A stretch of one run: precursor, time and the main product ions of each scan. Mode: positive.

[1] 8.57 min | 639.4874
(321.210,23)
(322.214,4)
(339.221,89)
(340.227,15)
(345.240,2)
(357.187,6)
(357.232,91)
(358.236,20)
(361.227,2)
(375.242,35)
(376.244,9)
(639.488,100)

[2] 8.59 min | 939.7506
(321.212,7)
(339.221,28)
(340.227,4)
(345.236,3)
(357.232,36)
(358.237,7)
(375.245,17)
(376.245,3)
(639.487,100)
(640.490,34)
(641.488,8)

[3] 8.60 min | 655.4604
(205.133,6)
(243.195,6)
(271.094,6)
(287.109,5)
(307.139,5)
(323.258,5)
(333.167,5)
(335.172,5)
(337.183,33)
(338.193,12)
(339.188,6)
(339.215,5)
(340.182,6)
(353.201,11)
(354.189,13)
(355.192,100)
(356.199,22)
(357.196,11)
(363.255,6)
(363.774,5)
(373.197,7)
(503.368,5)
(597.494,6)
(618.467,6)
(653.362,5)
(653.446,7)
(653.473,7)
(655.459,100)

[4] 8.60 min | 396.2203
(140.998,10)
(184.981,9)
(185.007,10)
(189.005,9)
(195.121,7)
(201.021,10)
(213.058,9)
(259.062,10)
(288.812,9)
(298.082,7)
(318.222,8)
(333.149,10)
(335.163,7)
(336.192,11)
(337.179,37)
(339.183,9)
(339.228,26)
(351.260,7)
(353.160,7)
(355.194,100)
(356.193,18)
(356.716,7)
(357.201,7)
(357.237,10)
(373.199,32)
(374.195,8)
(375.199,7)
(394.284,20)

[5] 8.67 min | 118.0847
(104.013,7)
(118.084,100)

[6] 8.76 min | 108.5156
(82.063,33)
(84.011,33)
(87.003,100)
(95.010,29)
(96.996,23)
(101.015,11)

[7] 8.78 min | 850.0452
(140.142,11)
(221.031,16)
(245.932,13)
(284.159,12)
(308.224,9)
(350.963,10)
(355.211,9)
(431.917,12)
(441.256,13)
(445.825,15)
(454.175,12)
(541.254,14)
(564.109,11)
(578.521,15)
(625.154,14)
(642.176,12)
(655.990,10)
(663.826,13)
(667.119,23)
(709.011,10)
(735.804,10)
(747.202,11)
(784.328,18)
(789.040,10)
(808.007,100)
(809.006,34)
(846.491,13)
(850.048,73)

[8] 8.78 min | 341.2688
(143.101,7)
(154.997,11)
(165.990,8)
(180.997,10)
(222.119,10)
(222.969,9)
(224.957,5)
(240.232,7)
(241.101,5)
(245.033,6)
(247.062,11)
(257.146,8)
(261.259,7)
(265.246,8)
(275.199,6)
(278.107,8)
(281.106,7)
(281.293,5)
(285.153,5)
(293.214,21)
(294.969,7)
(295.224,11)
(316.184,7)
(316.851,9)
(316.887,8)
(322.248,6)
(322.371,10)
(341.264,100)

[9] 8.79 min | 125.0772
(84.956,31)
(115.966,100)
(125.075,88)

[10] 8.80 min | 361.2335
(115.956,5)
(119.082,9)
(133.099,11)
(188.918,13)
(223.049,7)
(226.952,18)
(238.090,8)
(262.080,9)
(299.262,16)
(304.896,6)
(304.966,7)
(321.208,10)
(324.891,12)
(337.198,12)
(338.905,11)
(339.783,12)
(343.188,8)
(356.205,8)
(358.251,6)
(359.171,6)
(361.237,100)

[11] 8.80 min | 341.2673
(85.070,10)
(96.921,9)
(113.963,10)
(188.026,12)
(197.964,15)
(208.063,9)
(209.944,8)
(222.957,12)
(233.030,8)
(236.935,9)
(240.275,10)
(246.931,7)
(260.069,10)
(260.964,9)
(267.951,7)
(273.797,12)
(273.865,8)
(293.213,7)
(294.214,21)
(298.858,10)
(301.142,9)
(303.106,7)
(304.984,11)
(307.059,11)
(312.990,10)
(322.711,8)
(339.279,7)
(341.263,100)

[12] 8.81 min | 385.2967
(80.944,7)
(82.069,10)
(117.091,10)
(127.040,13)
(175.028,7)
(226.119,10)
(255.151,9)
(259.125,6)
(260.930,10)
(274.883,7)
(283.055,7)
(327.104,8)
(329.222,12)
(330.220,6)
(335.263,10)
(340.206,11)
(341.017,7)
(343.217,16)
(351.158,8)
(351.735,10)
(365.308,6)
(366.303,6)
(371.185,12)
(373.224,7)
(376.237,9)
(383.156,7)
(383.208,11)
(385.292,100)

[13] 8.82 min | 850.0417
(120.075,8)
(201.068,7)
(246.061,7)
(286.217,9)
(370.087,9)
(409.003,9)
(427.170,10)
(437.197,8)
(496.021,11)
(503.975,8)
(543.954,7)
(559.337,8)
(563.994,9)
(571.117,8)
(572.372,7)
(580.131,8)
(640.515,9)
(652.417,9)
(675.975,17)
(748.716,10)
(754.174,7)
(767.946,7)
(798.929,7)
(807.997,100)
(809.025,31)
(809.991,9)
(847.575,12)
(850.049,42)

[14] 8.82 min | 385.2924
(101.050,4)
(108.088,7)
(140.912,18)
(198.860,6)
(231.195,5)
(238.927,8)
(243.092,8)
(256.968,7)
(276.886,6)
(312.199,7)
(319.154,7)
(321.204,7)
(321.669,8)
(322.858,7)
(325.771,4)
(331.204,8)
(340.857,7)
(341.233,7)
(342.182,5)
(355.224,12)
(356.221,14)
(369.034,10)
(369.168,8)
(373.186,10)
(373.218,6)
(383.179,6)
(383.272,10)
(385.290,100)

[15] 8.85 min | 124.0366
(83.060,5)
(102.970,10)
(111.966,11)
(113.963,9)
(116.969,7)
(124.037,100)

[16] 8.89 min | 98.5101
(77.994,22)
(87.002,100)
(90.945,8)
(96.002,25)
(96.878,8)

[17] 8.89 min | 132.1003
(86.094,100)
(87.093,6)
(90.898,8)
(113.962,14)
(121.966,20)
(123.970,5)
(132.101,99)

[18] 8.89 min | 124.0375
(79.020,10)
(80.045,4)
(83.059,6)
(99.944,6)
(113.958,4)
(114.958,4)
(124.037,100)

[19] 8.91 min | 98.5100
(77.997,38)
(78.995,16)
(86.999,14)
(96.006,100)
(97.009,14)

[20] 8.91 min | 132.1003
(86.094,87)
(87.094,11)
(92.896,6)
(107.025,10)
(108.011,5)
(112.027,9)
(113.950,6)
(116.989,9)
(121.032,8)
(121.965,23)
(132.102,100)

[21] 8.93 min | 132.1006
(86.093,100)
(87.096,15)
(116.974,6)
(121.030,10)
(121.965,18)
(132.101,62)

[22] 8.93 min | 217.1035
(98.982,10)
(104.938,7)
(122.042,9)
(123.964,11)
(133.930,16)
(133.965,11)
(134.925,9)
(151.938,24)
(151.979,9)
(176.119,9)
(177.003,29)
(192.967,12)
(193.018,12)
(195.016,20)
(206.124,16)
(217.105,100)

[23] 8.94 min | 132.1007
(86.093,93)
(87.093,12)
(90.900,7)
(112.022,5)
(113.962,12)
(121.034,8)
(121.966,27)
(128.042,8)
(132.102,100)

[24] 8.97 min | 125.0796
(84.956,100)
(103.940,21)
(107.058,44)
(116.970,28)

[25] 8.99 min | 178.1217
(97.991,8)
(119.049,18)
(130.997,14)
(135.922,5)
(136.883,7)
(149.013,6)
(158.999,7)
(159.942,6)
(162.995,6)
(171.937,7)
(178.123,100)

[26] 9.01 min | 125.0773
(84.040,51)
(84.958,65)
(96.041,57)
(98.020,100)
(102.967,39)
(116.960,67)
(120.983,35)
(123.008,65)

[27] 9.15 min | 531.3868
(167.080,3)
(175.041,2)
(191.178,2)
(195.005,4)
(204.001,2)
(210.875,2)
(220.073,2)
(222.902,2)
(297.179,4)
(307.016,2)
(342.115,3)
(358.104,2)
(383.261,2)
(390.271,2)
(391.106,2)
(393.225,2)
(429.212,5)
(440.141,3)
(444.254,2)
(446.190,2)
(450.225,2)
(463.775,2)
(465.021,2)
(491.738,2)
(496.731,2)
(510.317,2)
(528.437,2)
(531.387,100)

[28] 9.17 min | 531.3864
(116.013,4)
(135.007,3)
(146.995,3)
(184.080,4)
(194.006,3)
(194.996,4)
(235.045,3)
(260.930,3)
(263.080,3)
(270.892,5)
(288.115,4)
(316.327,3)
(329.217,4)
(337.204,5)
(341.306,5)
(343.304,3)
(388.885,3)
(412.217,4)
(435.189,3)
(435.240,3)
(450.912,3)
(458.045,3)
(468.073,4)
(473.899,3)
(494.120,4)
(496.729,4)
(529.351,4)
(531.386,100)

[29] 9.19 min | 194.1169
(80.943,20)
(107.959,6)
(108.959,11)
(109.956,8)
(121.032,12)
(131.952,11)
(135.042,26)
(136.049,20)
(147.973,8)
(148.990,19)
(152.966,8)
(153.141,13)
(154.010,14)
(164.977,15)
(170.986,14)
(176.943,12)
(186.025,12)
(194.119,100)

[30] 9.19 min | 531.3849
(83.075,2)
(84.076,3)
(135.119,3)
(164.067,3)
(169.085,3)
(178.094,5)
(191.139,3)
(209.132,3)
(231.166,3)
(239.094,3)
(290.204,3)
(337.211,6)
(341.304,4)
(343.311,5)
(376.771,3)
(387.140,3)
(392.978,3)
(393.235,7)
(401.280,4)
(423.279,3)
(427.226,3)
(429.211,8)
(473.095,3)
(473.354,3)
(493.176,3)
(515.370,3)
(516.727,3)
(531.388,100)

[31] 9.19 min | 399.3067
(97.066,3)
(99.076,3)
(110.106,4)
(116.105,3)
(184.910,2)
(223.139,3)
(232.742,3)
(264.234,2)
(266.880,2)
(280.027,3)
(291.971,3)
(303.124,2)
(306.881,2)
(311.291,3)
(335.167,3)
(337.192,3)
(337.213,3)
(340.955,4)
(347.201,2)
(348.064,3)
(367.107,2)
(375.204,2)
(386.277,3)
(397.200,3)
(397.253,5)
(397.286,4)
(397.315,3)
(399.309,100)

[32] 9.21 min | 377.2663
(148.952,7)
(149.014,6)
(151.043,6)
(161.133,8)
(163.149,5)
(191.975,10)
(193.024,8)
(195.125,12)
(197.120,6)
(200.062,5)
(225.145,5)
(263.087,7)
(284.921,6)
(301.802,8)
(338.198,6)
(341.171,6)
(347.089,6)
(351.922,6)
(361.289,3)
(374.758,4)
(375.261,16)
(377.266,100)

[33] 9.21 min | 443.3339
(77.033,3)
(136.120,4)
(152.940,4)
(182.948,5)
(211.923,4)
(221.029,3)
(297.202,3)
(306.868,3)
(334.180,3)
(339.222,4)
(349.152,4)
(349.188,3)
(353.176,3)
(359.013,4)
(370.836,3)
(395.222,3)
(402.239,3)
(402.889,4)
(409.212,9)
(411.208,5)
(412.803,3)
(415.394,3)
(418.854,3)
(421.166,3)
(426.239,4)
(441.142,4)
(441.290,4)
(443.335,100)

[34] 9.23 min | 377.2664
(123.036,5)
(149.014,8)
(158.058,6)
(167.033,7)
(190.919,4)
(195.127,9)
(215.885,6)
(272.995,8)
(273.118,12)
(287.231,6)
(293.985,6)
(311.925,5)
(319.227,8)
(321.239,10)
(326.261,19)
(333.214,4)
(333.976,6)
(338.193,6)
(339.167,4)
(339.264,7)
(342.031,6)
(346.111,10)
(359.774,6)
(374.101,5)
(374.764,11)
(375.262,17)
(375.298,6)
(377.265,100)

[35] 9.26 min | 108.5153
(87.001,100)
(90.901,11)
(96.009,32)
(98.948,10)

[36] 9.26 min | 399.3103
(143.083,5)
(152.021,5)
(155.974,4)
(161.132,5)
(169.096,4)
(196.982,4)
(245.035,4)
(265.004,3)
(283.152,3)
(292.286,5)
(299.191,4)
(311.293,7)
(314.907,4)
(323.226,5)
(335.290,4)
(338.225,4)
(339.170,9)
(339.224,5)
(347.260,5)
(352.867,5)
(359.204,3)
(359.228,4)
(360.137,5)
(379.061,3)
(393.189,3)
(397.159,3)
(397.248,3)
(399.311,100)

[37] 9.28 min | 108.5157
(77.995,18)
(86.006,27)
(87.002,79)
(96.007,100)
(96.998,45)
(98.012,19)
(99.011,21)
(107.015,27)

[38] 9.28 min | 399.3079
(109.099,8)
(116.104,6)
(140.107,7)
(141.129,7)
(159.966,9)
(184.080,7)
(201.158,9)
(205.201,7)
(226.936,7)
(238.086,7)
(256.009,6)
(263.198,7)
(271.017,6)
(271.989,10)
(279.979,7)
(284.292,6)
(317.175,9)
(319.197,6)
(325.265,7)
(330.176,10)
(337.135,9)
(369.083,8)
(370.752,11)
(375.200,6)
(380.325,6)
(383.317,6)
(397.152,8)
(399.304,100)

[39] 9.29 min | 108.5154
(87.002,100)
(90.944,19)
(96.008,91)
(97.954,25)

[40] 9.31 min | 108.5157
(87.003,74)
(95.009,100)
(96.008,25)
(105.016,29)

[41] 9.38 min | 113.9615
(89.948,19)
(100.936,18)
(104.007,46)
(108.006,17)
(108.957,14)
(109.004,22)
(113.962,100)

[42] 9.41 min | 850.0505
(126.053,8)
(184.072,8)
(188.926,7)
(198.966,8)
(232.917,9)
(281.234,10)
(285.216,8)
(290.155,7)
(323.265,7)
(337.267,7)
(337.942,7)
(339.295,9)
(351.213,10)
(411.938,8)
(431.979,8)
(463.488,10)
(464.654,9)
(541.987,12)
(545.084,8)
(563.984,11)
(569.436,12)
(675.996,8)
(693.995,10)
(704.902,9)
(808.000,100)
(809.025,8)
(847.709,7)
(850.051,17)

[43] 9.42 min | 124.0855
(96.042,7)
(107.060,7)
(124.086,100)

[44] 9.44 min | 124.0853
(80.044,6)
(83.062,7)
(84.042,5)
(102.968,6)
(124.085,100)

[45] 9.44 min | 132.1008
(86.093,68)
(87.894,5)
(97.003,12)
(99.021,10)
(116.985,9)
(120.023,8)
(121.966,20)
(122.030,6)
(132.100,100)

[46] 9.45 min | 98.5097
(83.081,38)
(86.999,77)
(96.007,100)

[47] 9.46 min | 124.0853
(80.048,8)
(97.078,8)
(110.859,5)
(116.966,5)
(118.145,5)
(124.087,100)

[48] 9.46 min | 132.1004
(86.095,100)
(87.095,7)
(99.909,4)
(113.939,5)
(113.964,6)
(121.967,13)
(132.101,66)

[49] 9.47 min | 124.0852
(76.947,4)
(80.046,6)
(90.953,6)
(115.966,7)
(117.024,7)
(124.086,100)

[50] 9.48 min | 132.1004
(80.006,7)
(83.995,6)
(86.093,38)
(88.002,11)
(89.962,6)
(97.006,10)
(113.962,14)
(115.959,4)
(121.031,7)
(121.965,23)
(123.962,7)
(132.100,100)

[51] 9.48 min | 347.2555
(75.041,10)
(119.083,10)
(121.104,6)
(157.119,10)
(165.162,8)
(176.948,10)
(182.014,7)
(191.115,11)
(205.878,7)
(223.030,7)
(231.164,10)
(240.265,8)
(243.124,6)
(250.852,7)
(259.951,5)
(274.965,6)
(279.836,8)
(298.904,4)
(299.891,8)
(311.302,7)
(312.876,9)
(315.967,5)
(326.048,9)
(335.077,10)
(345.245,6)
(347.253,100)

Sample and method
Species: Mus musculus
Instrument: maXis
Preparation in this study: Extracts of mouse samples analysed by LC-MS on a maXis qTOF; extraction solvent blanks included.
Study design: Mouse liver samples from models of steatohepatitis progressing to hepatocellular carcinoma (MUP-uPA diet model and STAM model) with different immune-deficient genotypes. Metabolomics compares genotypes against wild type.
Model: MUP-uPA
Genotype: Iga knockout
Dataset: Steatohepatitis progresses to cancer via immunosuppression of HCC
